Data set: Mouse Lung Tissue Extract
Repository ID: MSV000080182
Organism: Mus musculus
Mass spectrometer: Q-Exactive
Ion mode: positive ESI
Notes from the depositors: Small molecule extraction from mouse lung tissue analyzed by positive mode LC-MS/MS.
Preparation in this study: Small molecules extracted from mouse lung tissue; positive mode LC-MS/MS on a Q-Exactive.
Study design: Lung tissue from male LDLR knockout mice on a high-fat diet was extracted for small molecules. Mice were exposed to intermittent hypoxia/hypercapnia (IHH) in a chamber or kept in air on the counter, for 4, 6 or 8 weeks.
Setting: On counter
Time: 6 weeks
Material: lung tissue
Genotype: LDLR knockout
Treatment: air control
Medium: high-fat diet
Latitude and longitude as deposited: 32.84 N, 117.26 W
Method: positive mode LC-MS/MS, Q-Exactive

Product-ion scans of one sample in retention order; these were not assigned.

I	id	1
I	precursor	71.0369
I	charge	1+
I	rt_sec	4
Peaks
67.510:20
60.958:6
58.505:3
57.058:9
56.965:100
55.055:26

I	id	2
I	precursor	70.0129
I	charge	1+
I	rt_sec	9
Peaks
67.510:23
58.505:3
56.965:100

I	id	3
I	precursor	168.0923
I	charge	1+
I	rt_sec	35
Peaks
141.041:3
132.053:4
126.030:2
122.088:14
121.084:100
120.081:31
104.058:4

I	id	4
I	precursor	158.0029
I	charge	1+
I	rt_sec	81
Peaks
153.956:11
146.961:23
135.946:13
131.974:15
128.951:24
125.961:8
125.003:100
113.964:25
108.958:2
107.950:5
106.992:34
97.008:35
90.948:10
88.969:6
78.997:5
72.937:8
57.070:3
55.935:20

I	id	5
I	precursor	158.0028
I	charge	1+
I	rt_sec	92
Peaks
153.956:11
146.961:19
135.946:13
131.974:12
128.951:24
125.961:9
125.003:100
113.964:19
108.960:3
107.951:5
106.992:37
97.008:41
95.086:3
90.948:9
88.968:6
78.997:5
72.937:8
57.070:2
55.935:23

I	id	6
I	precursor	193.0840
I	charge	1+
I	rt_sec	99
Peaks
193.084:55
188.925:12
172.955:5
171.961:5
170.972:15
170.917:5
169.962:7
164.985:10
153.950:4
151.950:8
147.969:2
147.064:20
146.060:43
141.971:3
136.048:3
135.044:100
133.066:2
109.959:23
108.962:5
107.960:31
107.050:2
58.066:29

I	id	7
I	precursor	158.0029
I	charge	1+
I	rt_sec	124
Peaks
153.956:8
146.961:18
135.946:9
131.974:9
128.951:21
125.961:8
125.003:100
113.964:14
108.958:3
107.951:4
106.992:34
97.008:42
90.948:6
88.968:4
78.998:6
72.937:5
57.071:2
55.935:21

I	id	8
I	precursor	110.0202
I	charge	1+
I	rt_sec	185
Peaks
97.010:15
96.009:15
88.023:4
88.004:18
87.004:100
86.007:3
79.018:5
77.999:4
72.937:3
56.965:5

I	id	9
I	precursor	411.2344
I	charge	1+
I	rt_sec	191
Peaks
411.236:100
319.214:2
239.754:2
235.155:4
234.152:4
120.082:3
86.097:3
84.081:2
72.890:2
68.018:2

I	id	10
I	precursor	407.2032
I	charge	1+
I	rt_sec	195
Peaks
407.204:100
397.720:3
308.727:4
252.188:3
228.266:3
227.091:5
185.100:4
84.045:3
81.071:3

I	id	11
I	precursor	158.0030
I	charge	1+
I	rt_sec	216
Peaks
153.956:16
146.962:31
135.972:4
135.946:18
131.974:8
128.951:33
125.961:12
125.003:100
117.961:6
113.964:8
108.959:2
107.952:5
106.992:34
97.008:41
90.948:10
88.968:8
78.998:6
72.937:8
55.935:31

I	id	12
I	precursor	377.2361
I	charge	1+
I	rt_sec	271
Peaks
359.225:95
163.113:77
81.070:100

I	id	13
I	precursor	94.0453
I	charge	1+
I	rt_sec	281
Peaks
92.000:2
91.002:5
81.034:7
80.035:31
77.009:2
72.028:20
71.029:100
67.055:10

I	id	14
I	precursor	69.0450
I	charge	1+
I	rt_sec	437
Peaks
69.045:100
68.050:18

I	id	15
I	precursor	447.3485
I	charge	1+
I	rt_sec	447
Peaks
184.045:7
183.042:100
156.016:3
155.010:59
98.984:20

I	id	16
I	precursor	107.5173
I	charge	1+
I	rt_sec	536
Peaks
97.009:14
95.012:17
88.004:7
86.007:100
85.007:6
79.055:2
78.998:3
77.002:4
72.938:4
67.935:24
67.055:4
56.966:3
